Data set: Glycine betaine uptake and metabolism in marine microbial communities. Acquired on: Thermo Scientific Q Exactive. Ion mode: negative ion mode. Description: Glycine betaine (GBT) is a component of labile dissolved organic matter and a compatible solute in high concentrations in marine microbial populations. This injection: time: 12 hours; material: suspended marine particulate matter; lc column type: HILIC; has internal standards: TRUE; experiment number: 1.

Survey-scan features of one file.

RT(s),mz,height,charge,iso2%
545,114.9352,2.1e5,-,-
545,202.8280,1.1e5,-,-
545,346.8722,9.9e4,-,-
546,145.0510,5.4e5,-,-
546,92.0243,3.3e5,-,-
546,65.0134,2.8e5,-,-
546,134.0350,2.2e5,-,-
546,157.0512,2.1e5,-,-
546,159.0669,2.1e5,-,-
546,68.0130,1.8e5,-,-
546,81.0447,1.6e5,-,-
546,107.0240,1.5e5,-,-
546,150.0665,1.5e5,-,-
546,189.0774,1.1e5,-,-
546,108.0192,1.0e5,-,-
546,111.0189,9.0e4,-,-
546,117.0183,7.2e4,-,-
546,115.0390,8.7e4,-,-
546,111.9259,7.9e4,-,-
546,99.0189,7.8e4,-,-
546,260.7872,6.4e4,-,-
547,137.0347,8.6e4,-,-
547,284.2680,8.3e4,-,-
548,61.0038,2.2e5,-,-
548,186.8502,6.7e4,-,-
550,204.8250,9.7e4,-,-
550,72.9919,7.1e4,-,-
550,137.8910,7.1e4,-,-
550,206.8219,6.7e4,-,-
550,125.8990,4.7e4,-,-
552,114.0185,5.8e4,-,-
553,146.0239,6.6e4,-,-
554,166.8348,1.2e5,-,-
555,145.0511,5.6e5,-,-
555,131.0354,3.9e5,-,-
555,157.0512,3.8e5,-,-
555,118.0400,3.4e5,-,-
555,130.0401,3.4e5,-,-
555,121.0509,2.9e5,-,-
555,61.0025,2.1e5,-,-
555,159.0669,1.9e5,-,-
555,163.0618,1.7e5,-,-
555,90.0086,1.6e5,-,-
555,198.0781,1.3e5,-,-
555,175.0618,1.2e5,-,-
555,179.8598,6.2e4,-,-
555,208.9023,5.7e4,-,-
556,186.0781,1.8e5,-,-
556,248.0533,1.1e5,-,-
556,227.9687,9.9e4,-,-
556,168.9159,5.0e4,-,-
557,61.0359,1.7e5,-,-
558,286.8802,1.2e5,-,-
558,60.9570,1.2e5,-,-
558,288.8774,7.6e4,-,-
558,199.1701,7.6e4,-,-
558,164.0346,5.6e4,-,-
559,113.9228,4.5e4,-,-
560,152.9950,2.4e5,-,-
560,61.0270,1.3e5,-,-
562,173.0814,2.3e5,-,-
562,124.1209,8.3e4,-,-
563,61.0039,1.2e5,-,-
563,92.0242,2.5e5,-,-
563,163.0618,1.8e5,-,-
563,137.9396,6.5e4,-,-
563,172.8297,5.7e4,-,-
564,76.9688,6.6e4,-,-
565,99.9691,7.8e4,-,-
565,259.9364,5.5e4,-,-
566,60.9832,5.4e5,-,-
567,217.1080,1.5e5,-,-
569,282.0847,7.4e4,-,-
569,412.1481,6.0e4,-,-
569,233.1549,4.9e4,-,-
570,127.0755,2.2e5,-,-
570,346.8722,6.0e4,-,-
570,172.0067,5.5e4,-,-
571,74.0235,5.5e4,-,-
572,246.0574,2.8e5,-,-
572,136.8799,3.1e4,-,-
573,126.9026,1.8e5,-,-
573,65.9973,7.2e4,-,-
574,110.9249,4.3e5,1,-
574,128.8997,1.4e5,-,-
574,98.9729,9.3e4,-,-
574,135.0442,4.6e4,-,-
574,102.0549,3.3e4,-,-
575,74.9390,1.8e5,-,-
575,168.0329,4.8e4,-,-
575,195.8105,3.0e4,-,-
576,144.9691,7.4e4,-,-
576,193.0500,3.7e4,-,-
576,195.9757,1.8e5,-,-
576,142.9721,1.8e5,-,-
576,179.0344,8.5e4,-,-
576,208.9024,5.2e4,-,-
576,228.8657,4.4e4,-,-
576,99.0077,3.8e4,-,-
577,140.9749,1.7e5,-,-
577,87.9715,1.5e5,-,-
577,193.9787,1.2e5,-,-
577,89.9685,1.2e5,-,-
577,197.9728,1.0e5,-,-
577,100.9699,5.7e4,-,-
577,129.0547,3.3e4,-,-
578,60.9569,9.0e4,-,-
578,123.9484,5.5e4,-,-
578,301.9830,3.8e4,-,-
578,348.8704,3.3e4,-,-
579,125.9453,5.4e4,-,-
579,108.9009,3.8e4,-,-
581,208.0612,3.3e4,-,-
582,187.0971,4.5e5,1,-
582,96.9210,2.5e5,-,-
582,94.9559,8.8e4,-,-
582,152.0015,7.7e4,-,-
583,97.9720,1.3e5,-,-
583,108.9364,1.2e5,-,-
584,166.8330,5.8e5,-,-
584,60.8696,3.2e5,-,-
584,174.8604,3.2e5,-,-
584,180.8591,2.9e5,-,-
584,178.8585,2.2e5,-,-
584,177.8594,1.7e5,-,-
584,88.0028,1.5e5,-,-
584,227.9687,1.5e5,-,-
584,182.8560,1.4e5,-,-
584,176.8584,1.3e5,-,-
584,182.8611,1.3e5,-,-
584,138.8593,1.1e5,-,-
584,179.8596,9.4e4,-,-
585,120.0557,4.3e5,-,-
585,112.9221,3.7e5,-,-
585,133.0510,3.3e5,-,-
585,184.0068,3.2e5,-,-
585,148.8629,2.7e5,-,-
585,198.0780,2.2e5,-,-
585,112.9982,2.0e5,-,-
585,112.9845,1.5e5,-,-
585,189.0775,1.4e5,-,-
585,150.8858,1.4e5,-,-
585,216.0887,1.3e5,-,-
585,114.9193,1.3e5,-,-
585,210.0784,1.3e5,-,-
585,204.8251,1.2e5,-,-
585,202.0733,1.1e5,-,-
585,216.0988,1.1e5,-,-
585,185.0824,9.9e4,-,-
585,177.0776,9.5e4,-,-
585,202.8280,9.0e4,-,-
585,137.0348,8.5e4,-,-
585,111.0189,7.8e4,-,-
585,125.0346,7.3e4,-,-
585,138.0188,5.8e4,-,-
587,289.0701,1.5e5,-,-
587,152.8828,1.3e5,-,-
587,168.9157,1.1e5,-,-
587,208.9344,7.9e4,-,-
587,191.0194,7.6e4,-,-
588,159.9046,2.0e5,-,-
588,87.0076,1.7e5,-,-
588,215.0326,1.1e5,-,-
588,89.0232,9.4e4,-,-
589,227.9720,1.6e5,-,-
589,168.8356,1.4e5,-,-
589,284.2682,8.5e4,-,-
589,60.8696,5.5e5,-,-
589,167.8360,4.9e5,-,-
589,92.0243,4.5e5,-,-
589,65.0134,3.8e5,-,-
589,130.0401,3.8e5,-,-
589,157.0512,3.6e5,-,-
589,148.0507,3.3e5,-,-
589,171.8308,3.3e5,-,-
589,170.8327,3.2e5,-,-
589,122.0349,2.3e5,-,-
589,110.0349,1.9e5,-,-
589,173.0461,1.3e5,-,-
589,256.2365,1.1e5,-,-
589,100.0393,9.3e4,-,-
590,134.0350,3.5e5,-,-
590,136.0507,3.0e5,-,-
590,118.0400,2.8e5,-,-
590,61.0268,2.1e5,-,-
590,198.0781,1.4e5,-,-
590,172.8298,1.1e5,-,-
590,146.0239,8.8e4,-,-
593,61.0035,5.7e5,-,-
593,60.9794,4.1e5,-,-
593,188.9538,1.0e5,-,-
594,227.9678,2.0e5,-,-
594,346.8724,1.9e5,-,-
595,131.0354,4.2e5,-,-
595,82.0287,3.2e5,-,-
595,210.0592,2.4e5,-,-
595,138.0663,1.5e5,-,-
596,253.0931,3.7e5,-,-
596,87.0440,2.3e5,-,-
596,199.1700,1.0e5,-,-
597,91.0209,3.0e5,-,-
597,93.0334,2.8e5,-,-
597,61.0266,2.3e5,-,-
598,214.0803,2.2e5,-,-
599,60.9567,3.0e5,-,-
599,171.1384,1.3e5,-,-
600,123.9011,3.9e5,-,-
600,101.0233,1.2e5,-,-
601,114.9352,2.4e5,-,-
601,125.8990,1.9e5,-,-
602,61.0168,2.6e5,-,-
602,162.9594,1.3e5,-,-
602,121.0509,3.1e5,-,-
602,162.0666,1.5e5,-,-
603,227.9706,1.9e5,-,-
603,78.9176,1.5e5,-,-
604,61.0270,3.1e5,-,-
604,116.0060,2.0e5,-,-
604,60.9776,1.7e5,-,-
604,111.0553,1.5e5,-,-
604,129.0911,1.4e5,-,-
604,100.0393,1.1e5,-,-
605,85.0283,3.2e5,-,-
605,249.9704,1.6e5,-,-
605,141.0005,1.2e5,-,-
607,348.8700,1.7e5,-,-
607,256.2365,1.3e5,-,-
609,115.0390,2.1e5,-,-
609,99.0189,1.8e5,-,-
609,114.0186,1.5e5,-,-
609,96.0080,1.3e5,-,-
610,214.9334,1.4e5,-,-
611,95.0240,2.4e5,-,-
611,107.0240,2.0e5,-,-
611,147.0668,2.0e5,-,-
611,137.0348,1.6e5,-,-
612,136.0506,3.7e5,-,-
612,138.0663,1.9e5,-,-
612,206.9522,1.3e5,-,-
613,92.0243,5.8e5,-,-
613,148.0508,4.5e5,-,-
613,68.0130,4.3e5,-,-
613,82.0399,4.0e5,-,-
613,81.0446,3.0e5,-,-
613,123.0554,2.9e5,-,-
613,189.0775,2.0e5,-,-
613,162.9594,1.6e5,-,-
613,80.0106,1.4e5,-,-
613,133.9841,1.1e5,-,-
614,166.0536,5.3e5,-,-
614,60.9668,4.2e5,-,-
614,214.0806,2.4e5,-,-
614,61.0166,2.4e5,-,-
615,238.9487,2.7e5,-,-
615,203.0923,2.3e5,-,-
618,65.0134,3.0e5,-,-
619,61.0047,2.5e5,-,-
619,246.9300,2.3e5,-,-
619,102.0549,2.0e5,-,-
620,61.0359,3.4e5,-,-
620,146.0239,1.4e5,-,-
620,141.0004,1.3e5,-,-
620,74.0235,1.3e5,-,-
621,157.1227,3.7e5,-,-
621,147.0668,1.2e5,-,-
623,134.9810,1.3e5,-,-
624,190.9744,1.4e5,-,-
624,198.9557,1.2e5,-,-
624,199.1700,9.3e4,-,-
625,84.0079,2.2e5,-,-
625,122.9665,1.4e5,-,-
625,117.0183,1.1e5,-,-
626,180.9575,3.8e5,-,-
626,110.0350,1.5e5,-,-
626,284.2677,1.2e5,-,-
626,272.9247,1.1e5,-,-
627,61.0271,2.9e5,-,-
629,141.0004,9.1e4,-,-
630,116.9334,1.7e5,-,-
631,181.0713,5.8e5,-,-
631,173.0814,3.7e5,-,-
633,304.9208,1.2e5,-,-
634,133.0510,3.2e5,-,-
634,172.0622,1.5e5,-,-
634,134.9809,1.2e5,-,-
634,112.9845,1.0e5,-,-
635,60.9788,2.2e5,-,-
636,120.0557,4.5e5,-,-
637,222.9148,1.9e5,-,-
637,280.9058,1.7e5,-,-
637,275.0754,1.3e5,-,-
637,348.8700,1.2e5,-,-
638,214.9336,1.5e5,-,-
638,346.8723,1.4e5,-,-
638,188.9539,1.3e5,-,-
638,74.0235,1.2e5,-,-
639,92.0495,1.7e5,-,-
639,206.9522,1.4e5,-,-
640,61.0099,1.7e5,-,-
641,60.9666,2.9e5,-,-
642,145.0511,5.7e5,-,-
642,131.0354,3.3e5,-,-
642,171.0668,3.2e5,-,-
642,121.0509,2.9e5,-,-
642,237.1245,1.8e5,-,-
642,162.0665,1.8e5,-,-
642,164.0346,1.4e5,-,-
642,122.9667,9.6e4,-,-
643,61.0168,3.4e5,-,-
644,61.0029,4.5e5,-,-
644,114.9352,1.8e5,-,-
644,199.1699,1.5e5,-,-
644,117.9277,1.4e5,-,-
644,195.9054,1.2e5,-,-
645,310.9023,3.3e5,-,-
645,194.9395,1.8e5,-,-
645,150.9373,1.5e5,-,-
646,155.9461,3.1e5,-,-
646,210.9314,2.9e5,-,-
646,292.8919,2.8e5,-,-
646,195.0509,1.5e5,-,-
646,201.0768,1.4e5,-,-
646,235.9536,1.3e5,-,-
646,234.9209,1.1e5,-,-
647,286.9122,2.3e5,-,-
647,78.9657,1.8e5,-,-
647,78.9177,1.6e5,-,-
647,161.0451,1.3e5,-,-
647,166.0221,1.2e5,-,-
647,233.9243,1.2e5,-,-
647,146.0239,1.1e5,-,-
648,96.9837,1.9e5,-,-
648,116.9335,1.8e5,-,-
649,134.9596,4.6e5,-,-
649,114.9351,2.1e5,-,-
649,61.9982,2.0e5,-,-
649,77.9685,1.7e5,-,-
649,165.0399,8.7e4,-,-
650,174.9541,5.4e5,-,-
650,126.0022,4.1e5,-,-
650,297.9729,2.7e5,-,-
650,212.9376,1.7e5,-,-
650,293.1763,1.5e5,-,-
651,61.0102,1.9e5,-,-
651,100.0393,7.9e4,-,-
652,193.0138,9.2e4,-,-
653,125.0098,2.1e5,-,-
653,85.0284,1.9e5,-,-
654,79.9562,2.3e5,-,-
654,107.0240,1.7e5,-,-
654,72.9919,9.5e4,-,-
654,215.0325,9.2e4,-,-
655,174.0766,3.2e5,-,-
655,130.0273,1.8e5,-,-
656,227.9655,2.1e5,-,-
656,165.0400,9.6e4,-,-
657,111.0553,1.6e5,-,-
657,96.0080,9.9e4,-,-
657,150.9372,9.2e4,-,-
658,146.0240,1.3e5,-,-
659,346.8726,1.3e5,-,-
660,227.9687,2.1e5,-,-
660,137.9398,1.1e5,-,-
660,117.0183,1.1e5,-,-
660,348.8702,9.2e4,-,-
661,61.0271,3.2e5,-,-
661,114.9351,1.9e5,-,-
661,188.9387,1.0e5,-,-
662,61.0360,2.8e5,-,-
662,254.6981,1.2e5,-,-
663,404.5596,1.8e5,-,-
663,214.9335,1.6e5,-,-
664,188.9539,2.0e5,-,-
664,112.9846,1.4e5,-,-
664,187.0612,1.3e5,-,-
665,82.0286,4.7e5,-,-
665,163.0618,4.4e5,-,-
665,136.0507,4.2e5,-,-
665,105.0447,4.1e5,-,-
665,118.0400,3.9e5,-,-
665,157.0512,3.8e5,-,-
665,189.0767,3.1e5,-,-
665,123.0553,2.9e5,-,-
665,186.0780,2.5e5,-,-
665,133.0510,2.2e5,-,-
665,95.0240,1.9e5,-,-
665,147.0668,1.7e5,-,-
665,162.0665,1.6e5,-,-
665,272.9245,1.2e5,-,-
666,74.0235,1.7e5,-,-
666,141.0005,1.1e5,-,-
667,61.0045,2.2e5,-,-
668,133.9841,1.5e5,-,-
669,61.0167,3.2e5,-,-
670,92.0495,1.6e5,-,-
670,89.0232,1.5e5,-,-
670,102.0549,1.4e5,-,-
670,228.9319,1.0e5,-,-
670,60.9666,2.9e5,-,-
672,159.0660,3.1e5,-,-
